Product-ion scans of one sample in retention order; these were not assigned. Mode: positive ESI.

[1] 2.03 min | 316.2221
#m/z	I
313.837	100
300.115	85
274.894	68
273.010	76
256.157	80
232.085	68
228.097	77
201.122	73
199.070	68
185.092	71

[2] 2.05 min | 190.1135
#m/z	I
172.096	28
167.975	17
166.981	10
149.967	19
147.968	17
145.106	10
144.102	100
137.125	20
75.075	13

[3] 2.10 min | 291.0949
#m/z	I
250.081	26
228.049	25
204.125	29
167.071	28
165.055	38
140.041	35
139.042	100
123.066	23
123.044	55
111.024	23

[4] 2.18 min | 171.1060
#m/z	I
169.050	100
155.106	45
155.066	48
154.007	48
153.100	46
137.060	39
129.045	45
128.982	57
128.016	55
111.045	59

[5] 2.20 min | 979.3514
#m/z	I
977.751	10
515.385	11
502.162	29
501.155	100
466.013	10
275.082	10
219.016	11
189.011	10
167.079	11
103.041	11

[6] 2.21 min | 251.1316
#m/z	I
249.117	75
249.083	92
233.111	100
211.049	73
210.088	80
207.116	64
203.060	83
155.071	69
136.127	64
95.086	69

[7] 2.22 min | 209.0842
#m/z	I
189.044	76
187.111	100
183.050	96
178.060	64
169.117	66
167.051	54
164.040	84
153.088	51
149.057	93
131.044	61

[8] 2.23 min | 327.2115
#m/z	I
325.186	41
291.174	45
285.277	66
260.915	45
259.063	51
238.203	40
216.046	40
185.083	37
170.069	53
133.087	100

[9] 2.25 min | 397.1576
#m/z	I
395.176	81
395.132	73
389.205	81
379.184	98
376.098	77
318.059	78
296.181	98
168.076	100
135.057	70
119.096	70

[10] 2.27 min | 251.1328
#m/z	I
235.099	100
232.088	85
208.105	77
204.011	80
191.101	74
186.084	80
141.130	64
141.052	77
141.019	68
112.018	74

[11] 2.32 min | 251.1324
#m/z	I
249.068	89
210.050	100
191.936	87
177.077	63
176.066	63
163.841	76
145.063	76
138.178	71
118.043	90
103.077	79

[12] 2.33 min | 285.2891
#m/z	I
283.153	100
270.173	41
243.217	47
217.801	40
209.108	47
174.065	52
173.832	49
159.044	53
125.068	53
118.058	42

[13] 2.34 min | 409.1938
#m/z	I
394.097	79
387.143	100
369.015	98
338.655	79
321.361	88
319.021	75
318.183	85
311.042	77
259.063	85
246.103	83

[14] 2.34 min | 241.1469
#m/z	I
239.092	100
229.247	71
223.150	61
221.065	58
209.079	60
208.065	60
189.126	63
134.101	63
119.085	65
112.109	60

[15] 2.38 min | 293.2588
#m/z	I
291.088	100
256.938	36
242.105	42
231.061	35
219.169	37
211.073	35
189.093	48
160.136	53
139.038	38
123.045	56

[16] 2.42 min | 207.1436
#m/z	I
205.124	82
205.086	100
190.969	58
178.061	96
176.854	100
162.123	94
147.114	98
136.125	64
129.022	100
113.958	68

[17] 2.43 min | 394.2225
#m/z	I
394.219	61
388.876	48
385.711	34
351.184	45
337.129	32
265.043	34
241.041	35
209.079	100
126.002	42
91.903	39

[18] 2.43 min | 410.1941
#m/z	I
410.192	100
408.182	72
348.277	78
279.101	68
268.081	82
254.119	70
250.068	88
239.800	63
231.049	66
125.039	63

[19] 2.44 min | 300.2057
#m/z	I
298.195	89
284.150	89
258.247	90
255.107	95
245.133	84
244.097	86
241.217	94
206.149	89
193.143	100
159.049	82

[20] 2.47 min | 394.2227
#m/z	I
356.222	100
355.103	75
351.094	72
326.016	75
268.077	70
207.039	92
182.157	86
164.131	77
147.071	70
113.080	81

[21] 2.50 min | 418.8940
#m/z	I
417.109	73
414.212	65
412.885	62
347.031	55
311.109	54
289.144	60
283.158	59
268.079	100
247.028	56
106.050	62

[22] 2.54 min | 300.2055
#m/z	I
300.203	100
284.187	17
272.081	18
263.123	27
257.248	31
254.078	17
245.115	27
203.070	17
193.142	52
191.123	20

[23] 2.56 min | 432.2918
#m/z	I
416.254	32
415.251	100
327.192	13
284.684	10
281.801	10
265.159	9
254.088	10
177.112	18
134.097	11
133.086	18

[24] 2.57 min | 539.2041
#m/z	I
388.146	81
355.208	81
347.148	78
343.112	81
316.195	74
283.159	76
282.138	100
247.936	75
209.057	87
156.084	78

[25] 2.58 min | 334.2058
#m/z	I
316.191	48
277.120	50
257.147	92
219.119	44
175.072	88
165.058	51
164.073	46
160.132	100
147.079	48
123.075	63

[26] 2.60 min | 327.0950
#m/z	I
325.160	64
310.092	43
285.279	100
189.059	44
177.047	55
175.040	81
148.050	64
147.044	50
133.032	66
123.045	48

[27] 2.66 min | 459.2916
#m/z	I
442.283	80
394.235	80
357.225	98
265.169	85
257.148	89
227.127	85
152.962	82
123.044	79
121.068	100
100.081	98

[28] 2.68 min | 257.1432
#m/z	I
241.152	72
239.000	75
221.032	79
214.117	100
207.139	72
200.133	88
197.076	89
139.111	86
115.082	77
93.002	72

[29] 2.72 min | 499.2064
#m/z	I
497.182	96
321.145	67
313.094	100
271.119	68
265.140	68
249.113	67
185.085	75
170.076	77
151.989	73
151.040	96

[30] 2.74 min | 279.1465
#m/z	I
277.143	69
249.097	77
225.086	94
217.126	73
210.082	100
205.067	92
199.067	69
175.075	68
173.085	95
145.024	95

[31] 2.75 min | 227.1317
#m/z	I
210.162	77
209.183	88
181.053	100
171.134	70
168.110	84
151.114	72
150.106	82
136.169	68
123.084	88
113.962	68

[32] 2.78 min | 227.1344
#m/z	I
218.075	40
209.155	100
207.143	38
205.039	39
183.144	43
181.085	36
180.044	42
169.088	33
167.149	33
144.081	35

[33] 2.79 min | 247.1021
#m/z	I
227.158	56
216.133	36
216.066	40
209.154	100
204.020	27
191.145	36
171.961	29
128.955	36
107.090	29
100.983	30

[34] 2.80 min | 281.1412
#m/z	I
281.143	100
265.070	44
233.153	50
208.809	53
205.995	42
130.071	48
123.041	60
115.052	73
110.974	43
108.083	42

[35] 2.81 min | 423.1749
#m/z	I
421.244	98
405.183	100
342.032	60
313.091	64
231.073	59
227.096	86
195.103	66
181.050	63
142.978	64
137.062	64

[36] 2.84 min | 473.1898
#m/z	I
424.202	93
418.035	91
288.099	96
239.052	88
199.070	93
189.123	100
181.049	96
175.104	89
141.000	88
129.068	86

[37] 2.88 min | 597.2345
#m/z	I
435.161	97
421.181	100
418.166	52
417.151	95
281.106	67
267.123	43
251.092	38
249.115	96
232.115	38
181.048	40

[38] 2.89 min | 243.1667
#m/z	I
233.120	69
232.155	63
225.110	69
207.159	67
207.056	65
195.106	62
192.137	59
183.099	59
171.103	100
149.062	67

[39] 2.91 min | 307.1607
#m/z	I
271.969	73
268.172	59
253.064	61
247.163	61
227.127	66
205.247	78
181.055	76
168.022	78
167.110	100
103.976	58

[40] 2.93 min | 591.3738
#m/z	I
545.161	54
372.018	72
265.191	60
253.143	57
233.992	61
207.101	55
197.077	76
177.108	100
133.087	74
118.095	53

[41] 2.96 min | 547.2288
#m/z	I
545.207	76
544.711	100
458.133	46
453.324	52
353.167	48
335.177	46
329.153	44
282.094	60
243.016	44
208.071	50

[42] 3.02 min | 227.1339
#m/z	I
225.053	54
209.154	65
191.146	52
173.137	100
171.033	50
169.122	48
164.203	52
155.108	48
143.931	50
109.101	57

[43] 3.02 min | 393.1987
#m/z	I
371.707	90
347.097	88
303.216	85
277.179	83
270.160	83
223.099	98
209.042	85
182.050	86
177.058	100
149.025	100

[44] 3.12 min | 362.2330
#m/z	I
328.110	35
322.285	38
311.095	45
250.085	36
244.152	42
243.154	45
221.142	45
199.122	100
177.114	59
124.079	34

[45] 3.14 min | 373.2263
#m/z	I
362.717	42
362.220	49
312.106	29
294.054	28
212.173	39
211.169	100
210.125	38
209.150	32
177.119	29
133.100	29

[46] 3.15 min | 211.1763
#m/z	I
195.134	75
154.062	79
149.098	68
145.029	68
144.072	100
140.976	75
134.030	71
123.040	79
103.055	77
99.048	80

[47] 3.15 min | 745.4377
#m/z	I
686.336	90
646.398	90
646.014	100
585.219	87
397.224	77
273.109	81
220.994	94
219.098	79
215.152	81
190.102	89

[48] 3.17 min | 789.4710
#m/z	I
787.602	72
786.494	100
750.071	67
741.563	87
675.090	76
608.355	65
577.742	87
327.217	77
327.123	72
163.083	90

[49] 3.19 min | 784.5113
#m/z	I
781.454	77
767.464	100
747.381	64
736.193	74
473.168	66
451.166	67
315.109	69
291.117	70
263.102	77
151.036	76

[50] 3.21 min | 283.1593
#m/z	I
281.179	62
269.095	54
253.088	100
225.113	62
219.128	57
193.065	50
181.050	51
165.074	52
127.113	80
110.076	52

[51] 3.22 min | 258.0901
#m/z	I
256.163	72
239.129	100
229.048	76
225.152	100
210.016	74
209.054	90
183.107	90
155.108	100
149.095	82
141.019	86

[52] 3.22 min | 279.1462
#m/z	I
277.137	87
277.103	53
267.091	100
260.070	51
225.098	52
219.063	49
211.130	54
179.034	48
165.125	49
154.030	52

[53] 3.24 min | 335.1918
#m/z	I
313.074	72
301.182	81
280.069	75
270.160	98
209.120	100
185.083	88
181.052	86
141.054	89
126.875	77
101.025	70

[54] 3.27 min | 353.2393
#m/z	I
351.221	28
351.178	100
334.216	27
295.162	27
282.138	21
233.989	32
226.971	21
189.131	26
155.061	25
149.122	24

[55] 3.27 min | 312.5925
#m/z	I
310.200	80
310.167	100
301.077	93
296.140	72
295.147	69
294.051	75
293.206	69
257.196	72
181.052	73
151.036	66

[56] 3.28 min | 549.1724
#m/z	I
522.684	91
459.118	79
441.291	79
337.206	84
259.098	98
222.754	79
175.085	95
161.091	100
150.067	83
138.125	81

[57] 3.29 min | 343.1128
#m/z	I
325.098	43
311.035	43
291.184	49
271.178	44
255.091	43
251.095	48
181.050	100
171.100	41
123.046	41
107.088	45

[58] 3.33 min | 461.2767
#m/z	I
459.293	69
458.793	61
456.253	58
451.284	50
426.217	41
406.118	39
353.209	40
232.128	46
221.140	100
133.085	77

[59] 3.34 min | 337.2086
#m/z	I
335.221	33
335.185	100
319.245	29
300.160	37
257.250	38
247.300	31
207.076	37
183.021	33
135.098	36
102.013	43

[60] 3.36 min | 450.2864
#m/z	I
387.116	85
363.083	85
348.752	87
225.110	85
223.065	94
221.142	87
199.123	100
191.077	84
177.111	82
168.079	84

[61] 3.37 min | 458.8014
#m/z	I
457.234	73
456.244	70
456.193	100
323.204	70
243.158	67
232.127	66
225.140	73
209.082	91
183.144	73
181.055	73

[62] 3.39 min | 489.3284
#m/z	I
483.774	50
483.280	100
480.796	41
439.178	40
429.011	36
407.788	45
320.683	36
310.067	40
243.143	39
132.102	64

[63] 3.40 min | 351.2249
#m/z	I
349.196	100
349.166	60
314.234	20
283.098	18
235.094	28
201.227	18
189.126	20
161.063	19
145.091	19
137.062	19

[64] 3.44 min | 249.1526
#m/z	I
228.103	74
221.083	85
206.052	100
205.153	80
200.099	100
189.096	82
174.063	74
173.027	75
152.077	72
146.808	77

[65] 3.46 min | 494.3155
#m/z	I
494.318	100
492.800	77
491.815	72
437.231	69
433.665	67
360.138	81
339.182	60
277.099	61
253.079	64
196.016	65

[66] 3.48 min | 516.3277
#m/z	I
513.301	47
495.157	47
467.707	49
406.250	47
246.081	65
231.997	55
221.143	49
199.125	50
146.097	48
133.086	100

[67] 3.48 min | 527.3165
#m/z	I
525.301	47
525.257	37
524.831	100
343.108	40
339.109	30
223.099	31
217.044	30
188.109	30
181.046	40
133.089	50

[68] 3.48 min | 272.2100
#m/z	I
215.172	58
207.139	62
193.073	57
173.097	60
171.081	100
170.063	57
156.151	59
149.098	53
135.080	57
115.057	52

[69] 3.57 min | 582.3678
#m/z	I
580.340	40
547.184	52
472.782	45
423.190	40
300.902	40
286.008	45
222.137	42
221.134	100
199.126	40
133.089	47

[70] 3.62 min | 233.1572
#m/z	I
215.023	50
205.085	100
195.103	55
167.035	55
165.061	48
153.100	47
149.061	45
148.076	60
144.964	45
122.066	46

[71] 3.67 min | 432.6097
#m/z	I
384.192	55
314.865	59
301.172	60
259.070	57
243.151	97
240.195	56
214.058	58
181.050	100
177.114	99
155.102	62

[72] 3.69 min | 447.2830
#m/z	I
399.925	29
323.891	34
265.163	98
221.139	61
204.768	28
199.125	100
177.113	62
176.016	32
133.088	62
124.093	30

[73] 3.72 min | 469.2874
#m/z	I
467.256	99
298.174	39
257.822	40
252.168	40
243.155	85
221.141	46
199.121	83
178.113	56
177.112	100
151.092	39

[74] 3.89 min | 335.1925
#m/z	I
321.311	62
316.715	65
306.095	80
305.876	76
299.189	70
277.222	66
223.096	66
199.126	65
172.117	73
137.061	100

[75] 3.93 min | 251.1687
#m/z	I
249.151	83
249.106	100
237.102	85
236.217	77
232.072	77
180.042	75
177.103	92
175.038	87
152.193	94
150.167	79

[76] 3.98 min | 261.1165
#m/z	I
261.113	100
259.108	23
242.117	37
227.109	42
219.057	27
217.103	38
216.095	8
127.079	8
106.069	20

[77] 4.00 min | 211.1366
#m/z	I
209.082	57
192.087	66
175.154	37
167.105	80
152.080	58
151.124	100
150.069	51
125.969	69
121.030	51
119.055	71

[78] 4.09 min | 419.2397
#m/z	I
417.284	45
401.218	78
387.174	58
263.082	39
245.136	86
231.121	51
227.128	100
213.110	44
191.067	49
167.069	44

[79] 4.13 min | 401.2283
#m/z	I
367.241	48
331.163	49
310.217	52
262.086	46
227.124	100
192.090	53
162.068	48
149.059	47
109.109	67
88.011	54

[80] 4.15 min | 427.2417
#m/z	I
425.245	80
425.190	70
387.068	91
381.008	73
283.175	86
211.101	86
210.117	100
171.103	77
146.095	70
128.014	80

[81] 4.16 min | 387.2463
#m/z	I
385.255	100
385.136	72
381.182	67
355.133	65
347.030	70
318.176	72
222.152	70
180.082	69
107.047	65
103.057	68

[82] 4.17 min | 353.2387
#m/z	I
351.213	100
351.183	36
335.188	16
317.129	17
293.171	17
291.197	18
279.154	17
181.122	18
151.078	16
113.095	20

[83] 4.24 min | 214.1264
#m/z	I
203.035	33
202.060	65
198.114	56
195.097	65
183.023	100
166.049	55
137.055	71
111.053	56
102.011	58
79.092	44

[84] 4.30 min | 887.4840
#m/z	I
456.273	25
455.220	100
436.762	20
314.071	19
249.053	19
223.123	19
175.083	22
173.095	19
167.110	20
137.058	22

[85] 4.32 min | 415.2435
#m/z	I
413.272	93
325.117	67
323.651	59
227.120	100
222.060	68
209.148	63
182.053	63
162.118	62
149.093	56
78.011	56

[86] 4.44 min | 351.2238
#m/z	I
349.191	99
346.111	61
299.202	63
268.159	65
252.112	100
249.147	62
226.100	79
176.793	61
171.121	85
133.100	63

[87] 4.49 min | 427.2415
#m/z	I
425.209	100
412.265	57
407.198	56
395.212	58
321.240	63
177.114	72
153.096	57
145.118	73
131.088	56
124.082	66

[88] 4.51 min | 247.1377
#m/z	I
245.189	76
245.149	100
237.936	7
233.247	39
230.194	46
222.099	69
201.970	52
199.163	75

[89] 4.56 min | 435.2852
#m/z	I
433.263	100
415.350	67
309.115	67
263.128	68
227.130	68
225.074	75
221.139	77
210.079	81
168.120	81
115.035	78

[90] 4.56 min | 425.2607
#m/z	I
423.275	84
422.298	79
405.974	95
389.213	84
382.135	75
369.244	91
357.101	74
355.891	89
334.129	84
197.929	100

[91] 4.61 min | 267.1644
#m/z	I
248.108	100
231.091	88
229.054	64
210.128	81
203.148	68
198.136	71
175.035	66
155.041	92
136.081	85
133.093	98

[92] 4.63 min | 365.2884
#m/z	I
363.251	88
363.179	100
347.227	56
317.144	70
281.136	59
275.197	60
271.933	75
240.290	59
227.079	56
115.050	60

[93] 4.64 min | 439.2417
#m/z	I
437.284	41
437.244	100
436.277	57
387.299	41
349.161	50
231.061	41
214.032	40
206.066	50
182.098	42
153.011	50

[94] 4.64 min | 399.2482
#m/z	I
361.242	51
357.236	100
347.238	45
306.740	49
279.164	52
247.166	47
227.055	48
189.827	47
161.941	54
119.083	42

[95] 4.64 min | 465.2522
#m/z	I
465.246	100
463.266	52
463.224	21
458.917	18
388.201	25
375.177	18
279.154	18
274.133	19
243.146	20
193.126	20

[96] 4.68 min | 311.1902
#m/z	I
309.203	41
309.165	67
291.120	47
271.134	100
252.295	44
249.109	40
228.106	47
221.192	38
155.106	40
121.100	42

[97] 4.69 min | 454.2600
#m/z	I
452.282	64
451.259	100
451.226	53
439.220	40
389.111	42
373.736	49
315.208	40
265.143	40
177.119	54
165.099	44

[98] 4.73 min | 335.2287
#m/z	I
333.223	86
318.215	77
301.206	86
300.126	86
261.761	75
260.076	100
170.022	81
144.995	75
133.096	98
123.049	81

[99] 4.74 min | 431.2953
#m/z	I
429.220	92
395.302	89
393.216	68
388.197	61
378.208	68
291.140	75
259.204	73
227.127	100
209.045	70
110.105	59

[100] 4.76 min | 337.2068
#m/z	I
335.222	100
317.282	24
300.878	28
291.171	26
285.336	29
280.109	31
227.124	29
195.147	27
162.098	30
130.999	32

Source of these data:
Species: Homo sapiens
Mass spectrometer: maXis
Preparation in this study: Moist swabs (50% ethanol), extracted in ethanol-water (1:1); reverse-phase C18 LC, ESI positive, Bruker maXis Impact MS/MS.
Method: electrospray ionization (positive), C18 reverse phase, maXis Impact
Extract: ethanol-water (1:1)
Material: skin swab
Clinical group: healthy
Project: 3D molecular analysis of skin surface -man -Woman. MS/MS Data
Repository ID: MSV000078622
